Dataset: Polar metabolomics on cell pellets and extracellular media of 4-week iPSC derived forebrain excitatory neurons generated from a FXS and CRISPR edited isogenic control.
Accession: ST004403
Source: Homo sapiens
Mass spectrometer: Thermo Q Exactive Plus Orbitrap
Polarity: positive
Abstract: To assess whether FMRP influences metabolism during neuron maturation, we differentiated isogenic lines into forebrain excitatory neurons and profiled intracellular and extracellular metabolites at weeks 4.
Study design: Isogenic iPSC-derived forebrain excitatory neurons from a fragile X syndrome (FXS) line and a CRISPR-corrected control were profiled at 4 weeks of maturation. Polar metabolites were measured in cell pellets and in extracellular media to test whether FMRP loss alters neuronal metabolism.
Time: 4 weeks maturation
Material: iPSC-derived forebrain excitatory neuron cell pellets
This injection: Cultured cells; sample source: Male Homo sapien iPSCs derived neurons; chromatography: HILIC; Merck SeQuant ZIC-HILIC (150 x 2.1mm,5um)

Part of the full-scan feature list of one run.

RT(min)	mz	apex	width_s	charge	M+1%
8.04	110.027	2.0e7	17	1	2
8.04	74.097	7.5e6	17	-	-
8.04	170.058	1.4e6	13	-	-
8.07	156.077	8.3e7	28	1	6
8.07	169.058	5.8e6	17	1	7
8.07	113.108	3.3e6	84	-	-
8.07	86.097	2.8e6	6	-	-
8.07	147.083	1.9e6	18	-	-
8.07	92.017	1.9e6	14	-	-
8.07	130.045	1.7e6	14	-	-
8.09	84.045	4.8e7	6	1	6
8.09	162.097	2.2e6	24	-	-
8.11	147.077	2.8e8	20	1	6
8.11	130.050	2.5e8	20	1	0
8.11	131.053	1.4e7	18	1	12
8.11	664.117	6.2e6	17	1	26
8.11	104.071	5.4e6	6	-	-
8.11	101.071	5.0e6	9	1	6
8.11	365.105	4.9e6	11	1	16
8.11	123.056	3.4e6	27	1	9
8.11	148.074	3.2e6	17	-	-
8.14	110.072	2.0e7	20	1	6
8.14	171.076	2.0e7	18	1	7
8.14	132.102	3.0e6	27	-	-
8.14	332.562	1.2e6	14	-	-
8.14	330.073	1.2e6	28	-	-
8.16	130.046	1.2e6	7	-	-
8.18	84.045	4.8e7	9	-	-
8.18	131.118	2.4e6	7	1	12
8.21	101.071	3.9e6	7	-	-
8.23	104.107	4.8e6	10	-	-
8.23	133.061	2.8e6	18	1	5
8.26	86.061	1.2e7	7	-	-
8.28	74.097	6.0e6	11	-	-
8.28	131.118	3.9e6	10	1	8
8.30	104.071	6.5e7	7	-	-
8.30	116.071	6.4e6	14	-	-
8.30	86.097	3.1e6	9	-	-
8.30	128.071	2.4e6	10	-	-
8.30	222.029	1.2e6	31	-	-
8.33	72.081	2.6e6	21	-	-
8.33	184.057	1.1e6	6	-	-
8.35	110.072	1.2e7	16	-	-
8.35	116.071	7.0e6	8	-	-
8.35	104.107	5.6e6	10	-	-
8.35	159.149	2.2e6	11	1	10
8.37	111.092	1.7e6	33	-	-
8.40	104.071	7.1e7	16	1	4
8.40	87.045	2.0e7	11	1	5
8.40	86.061	2.0e7	11	1	4
8.40	308.091	1.2e7	18	1	10
8.40	88.076	4.5e6	14	-	-
8.42	162.076	3.8e6	8	-	-
8.44	128.071	2.8e6	10	1	9
8.49	106.050	1.5e7	10	1	4
8.49	86.097	5.3e6	11	-	-
8.49	76.040	3.5e6	16	-	-
8.49	83.061	2.3e6	47	-	-
8.49	389.122	2.2e6	35	-	-
8.49	395.161	1.5e6	44	-	-
8.51	118.061	9.6e7	14	1	3
8.51	301.127	6.3e6	14	1	9
8.51	132.102	3.0e6	43	1	11
8.51	72.081	2.8e6	24	-	-
8.54	148.061	8.4e7	20	1	6
8.54	130.050	2.9e7	10	-	-
8.54	84.045	1.7e7	13	-	-
8.54	262.051	1.0e7	38	1	5
8.54	184.055	2.4e6	7	-	-
8.54	184.089	2.0e6	20	-	-
8.54	184.047	1.2e6	17	-	-
8.56	216.063	8.2e6	17	1	6
8.56	102.055	5.7e6	20	-	-
8.56	184.084	3.0e6	18	-	-
8.59	162.076	9.6e6	10	-	-
8.59	104.107	6.9e6	25	-	-
8.59	206.055	6.3e6	40	1	7
8.59	86.097	5.9e6	7	1	8
8.59	98.985	1.8e6	18	-	-
8.59	183.992	1.4e6	14	-	-
8.59	399.129	1.3e6	17	1	17
8.61	184.082	9.8e6	18	-	-
8.61	184.062	3.8e6	20	-	-
8.61	88.040	2.0e6	25	-	-
8.61	184.087	1.7e6	20	-	-
8.61	176.055	1.5e6	16	-	-
8.63	367.139	1.4e8	21	1	10
8.63	125.000	5.1e6	18	-	-
8.63	550.206	3.8e6	13	1	19
8.63	166.026	1.6e6	21	-	-
8.66	184.073	1.2e9	21	1	6
8.66	84.045	8.4e6	6	-	-
8.66	185.071	4.5e6	20	-	-
8.66	134.045	4.2e6	13	1	7
8.68	162.076	1.5e7	6	1	7
8.68	86.097	5.5e6	8	1	8
8.70	144.066	6.4e6	16	1	7
8.70	88.076	4.3e6	14	-	-
8.73	134.045	4.7e6	8	-	-
8.73	427.106	3.7e6	33	1	15
8.75	399.144	2.0e6	28	-	-
8.77	113.108	3.3e6	42	-	-
8.80	74.097	6.2e6	13	-	-
8.82	72.081	2.1e6	4	-	-
8.85	110.072	4.8e6	7	-	-
8.85	111.092	1.9e6	6	-	-
8.89	74.097	7.9e6	11	-	-
8.89	115.123	1.3e6	62	-	-
8.92	147.077	1.6e6	40	1	7
8.96	489.115	2.6e6	14	1	17
8.96	395.109	1.8e6	20	1	11
8.99	212.043	3.4e7	14	1	5
8.99	212.095	1.3e7	153	1	7
8.99	423.079	2.1e6	10	1	9
9.04	114.067	1.4e7	19	1	4
9.04	104.107	3.2e6	20	-	-
9.04	118.087	1.9e6	16	-	-
9.09	156.077	2.3e7	17	1	7
9.09	110.072	5.9e6	17	-	-
9.09	72.081	2.3e6	49	-	-
9.11	88.076	5.0e6	36	-	-
9.16	171.149	3.5e6	23	-	-
9.18	74.097	9.6e6	12	-	-
9.28	142.027	8.5e6	14	1	2
9.28	118.087	1.8e6	22	-	-
9.33	74.097	1.2e7	27	-	-
9.33	111.092	1.9e6	45	-	-
9.37	130.159	1.6e6	122	-	-
9.40	104.107	3.9e6	13	-	-
9.42	416.861	1.3e6	19	1	6
9.44	116.071	5.8e6	16	-	-
9.44	132.102	2.3e6	180	-	-
9.44	120.066	1.3e6	34	-	-
9.47	104.107	1.3e7	4	1	6
9.54	104.107	3.5e7	4	-	-
9.54	147.077	1.3e6	26	-	-
9.56	156.077	6.7e6	20	-	-
9.56	223.075	4.6e6	14	1	8
9.59	114.092	3.2e6	10	1	7
9.64	104.107	5.2e7	6	1	0
9.64	131.118	6.3e6	17	1	7
9.64	88.076	4.9e6	17	-	-
9.64	105.111	3.0e6	14	1	2
9.64	111.092	1.9e6	6	-	-
9.66	114.092	3.1e6	13	1	7
9.66	118.087	1.6e6	6	-	-
9.71	171.149	3.7e6	29	-	-
9.73	74.097	8.0e6	22	-	-
9.73	156.077	5.6e6	30	-	-
9.76	90.092	1.8e6	26	1	5
9.80	198.028	4.4e6	16	1	3
9.83	508.003	6.0e6	20	1	12
9.90	265.112	5.1e6	29	1	12
9.90	136.062	3.2e6	75	-	-
9.90	122.072	1.8e6	29	1	7
9.92	116.071	5.5e6	42	-	-
9.95	205.155	1.3e6	16	1	10
9.97	88.076	5.2e6	22	-	-
10.09	171.149	3.5e6	26	-	-
10.14	104.107	3.4e6	35	-	-
10.16	350.156	2.2e7	19	1	14
10.16	148.061	1.3e7	16	1	5
10.16	631.171	2.3e6	10	1	24
10.19	305.098	3.4e7	16	1	12
10.19	327.080	8.2e6	13	1	12
10.19	130.050	2.8e6	27	1	6
10.19	84.045	1.9e6	9	1	6
10.19	343.054	1.4e6	13	1	12
10.19	287.087	1.3e6	16	1	13
10.21	74.097	7.7e6	25	-	-
10.21	88.076	5.3e6	12	-	-
10.24	222.116	4.9e6	288	-	-
10.24	115.123	1.4e6	156	-	-
10.26	171.149	3.5e6	7	-	-
10.26	111.092	2.1e6	33	-	-
10.26	118.087	1.4e6	36	-	-
10.38	156.077	7.0e6	13	-	-
10.55	74.097	7.7e6	13	-	-
10.55	203.150	1.7e6	16	1	8
10.60	156.077	7.6e6	13	-	-
10.65	88.076	5.4e6	33	-	-
10.67	635.142	1.4e6	26	-	-
10.70	613.160	1.6e7	15	1	25
10.70	156.077	8.3e6	10	-	-
10.70	110.072	2.2e6	99	-	-
10.72	307.083	1.9e6	15	2	24
10.77	171.149	3.7e6	41	-	-
10.82	118.087	1.3e6	25	-	-
10.84	130.159	1.6e6	31	-	-
10.96	74.097	7.6e6	19	-	-
11.06	74.097	7.7e6	10	-	-
11.11	171.149	3.6e6	15	-	-
11.13	104.107	1.7e6	7	-	-
11.18	74.097	7.9e6	12	-	-
11.21	156.077	5.5e6	25	-	-
11.23	74.097	7.4e6	6	-	-
11.23	189.160	1.5e6	16	1	9
11.25	88.076	5.0e6	13	-	-
11.33	156.077	5.6e6	25	-	-
11.33	118.087	1.2e6	10	-	-
11.35	130.159	1.6e6	20	-	-
11.35	104.107	1.5e6	42	-	-
11.40	118.087	1.2e6	22	-	-
11.47	116.071	7.2e6	74	-	-
11.47	88.076	5.7e6	22	-	-
11.47	133.097	2.8e6	17	1	6
11.50	74.097	8.2e6	16	-	-
11.52	171.149	3.8e6	25	-	-
11.55	111.092	2.0e6	61	-	-
11.62	115.123	1.3e6	7	-	-
11.76	111.092	2.1e6	10	-	-
11.76	130.159	1.7e6	28	-	-
11.86	123.056	2.4e6	184	-	-
11.91	111.092	2.0e6	7	-	-
11.93	88.076	5.9e6	26	-	-
11.93	171.149	3.7e6	19	-	-
12.03	74.097	9.0e6	13	-	-
12.03	171.149	3.8e6	12	-	-
12.03	123.056	2.6e6	9	-	-
12.03	111.092	2.0e6	9	-	-
12.03	130.159	1.6e6	6	-	-
12.05	116.071	4.7e6	12	-	-
12.13	137.071	1.0e8	22	1	7
12.13	156.077	4.0e6	6	-	-
12.15	100.113	1.1e6	33	-	-
12.20	74.097	7.8e6	6	-	-
12.20	171.149	3.8e6	6	-	-
12.22	116.071	4.3e6	6	-	-
12.25	147.113	1.6e6	6	-	-
12.34	116.071	4.7e6	30	-	-
12.34	130.159	1.6e6	9	-	-
12.34	118.087	1.2e6	43	-	-
12.39	246.181	7.6e6	20	1	12
12.44	344.059	5.3e6	16	1	13
12.44	367.135	2.3e6	13	1	15
12.46	322.077	1.0e7	14	1	13
12.46	84.081	5.1e6	10	-	-
12.46	304.066	1.2e6	14	1	12
12.49	130.086	1.3e7	19	1	7
12.49	171.149	4.0e6	30	-	-
12.51	147.113	2.1e7	19	1	0
12.51	148.116	1.4e6	20	1	6
12.54	84.081	5.3e6	11	1	7
12.58	156.077	3.8e6	16	-	-
12.63	88.076	5.9e6	11	-	-
12.66	130.159	1.9e6	30	-	-
12.66	100.113	1.2e6	45	-	-
12.68	88.076	6.2e6	14	-	-
12.68	111.092	2.4e6	40	-	-
12.73	72.081	3.1e6	89	-	-
12.82	171.149	3.9e6	6	-	-
12.85	90.092	1.2e6	22	-	-
12.92	111.092	2.4e6	20	-	-
12.94	100.113	1.1e6	4	-	-
12.97	175.119	7.4e7	26	1	7
12.97	181.139	5.6e6	23	-	-
12.97	116.071	4.8e6	27	-	-
12.97	87.092	1.2e6	33	-	-
12.97	176.116	1.1e6	26	1	6
12.99	74.097	1.1e7	30	-	-
12.99	197.101	1.2e6	22	-	-
13.02	276.196	1.1e6	458	-	-
13.04	88.076	6.4e6	19	-	-
13.04	171.149	4.0e6	30	-	-
13.09	100.113	1.2e6	17	-	-
13.11	74.097	1.0e7	6	-	-
13.23	88.076	6.4e6	49	-	-
13.23	111.092	2.4e6	13	-	-
13.28	74.097	1.0e7	38	-	-
13.30	100.113	1.2e6	6	-	-
13.33	116.071	4.2e6	10	-	-
13.38	100.113	1.1e6	14	-	-
13.45	116.071	3.8e6	6	-	-
13.50	111.092	1.9e6	17	-	-
13.57	116.071	4.2e6	12	-	-
13.71	116.071	3.8e6	6	-	-
13.71	123.041	1.5e6	377	-	-
13.76	171.149	3.9e6	12	-	-
13.96	74.097	8.8e6	7	-	-
14.03	74.097	8.7e6	15	-	-
14.08	74.097	8.8e6	6	-	-
14.18	171.149	3.9e6	20	-	-
14.22	74.097	9.3e6	7	-	-
14.22	87.092	1.1e6	45	-	-
14.27	72.081	3.9e6	44	-	-
14.34	74.097	9.8e6	23	-	-
14.37	88.076	6.3e6	12	-	-
14.37	171.149	4.1e6	13	-	-
14.37	130.159	1.8e6	84	-	-
14.39	116.071	4.8e6	39	-	-
14.39	111.092	2.2e6	45	-	-
14.39	87.092	1.2e6	13	-	-
14.39	100.113	1.2e6	49	-	-
14.56	111.092	2.2e6	23	-	-
14.59	72.081	4.4e6	22	-	-
14.59	87.092	1.2e6	10	-	-
14.61	88.076	6.7e6	33	-	-
14.61	100.113	1.2e6	15	-	-
14.68	74.097	1.0e7	12	-	-
14.71	88.076	6.3e6	17	-	-
14.73	114.092	1.4e6	125	-	-
14.78	116.071	4.4e6	23	-	-
14.83	171.149	4.0e6	29	-	-
14.88	74.097	1.0e7	17	-	-
14.88	158.165	2.2e6	15	-	-
15.02	72.081	4.6e6	29	-	-
15.12	88.076	6.1e6	7	-	-
15.15	74.097	1.0e7	16	-	-
15.15	87.092	1.3e6	47	-	-
15.22	88.076	6.6e6	32	-	-
15.22	158.165	5.3e6	16	-	-
15.22	72.081	4.6e6	17	-	-
15.22	130.159	1.7e6	51	-	-
15.27	116.071	5.2e6	33	-	-
15.31	171.149	4.3e6	35	-	-
15.31	130.159	1.8e6	22	-	-
15.31	100.113	1.2e6	54	-	-
15.34	74.097	1.0e7	19	-	-
15.46	87.092	1.2e6	6	-	-
15.51	111.092	1.8e6	10	-	-
15.56	171.149	4.0e6	10	-	-
15.61	116.071	4.1e6	17	-	-
15.63	158.165	7.2e6	55	1	8
15.63	88.076	6.9e6	9	-	-
15.63	111.092	1.9e6	6	-	-
15.63	87.092	1.3e6	15	-	-
15.70	100.113	1.3e6	9	-	-
15.73	116.071	4.2e6	7	-	-
15.73	171.149	4.1e6	7	-	-
15.87	74.097	1.1e7	19	-	-
15.87	116.071	5.1e6	17	-	-
15.90	100.113	1.3e6	28	-	-
15.95	111.092	2.3e6	25	-	-
15.97	88.076	7.1e6	13	-	-
16.16	74.097	1.2e7	13	-	-
16.16	72.081	6.8e6	17	-	-
16.19	116.071	5.2e6	10	-	-
16.19	171.149	4.2e6	10	-	-
16.26	72.081	8.7e6	13	-	-
16.33	111.092	2.4e6	17	-	-
16.33	130.159	2.0e6	32	-	-
16.33	87.092	1.4e6	39	-	-
16.36	113.108	4.7e6	459	-	-
16.36	171.149	4.5e6	14	-	-
16.36	89.108	2.4e6	90	-	-
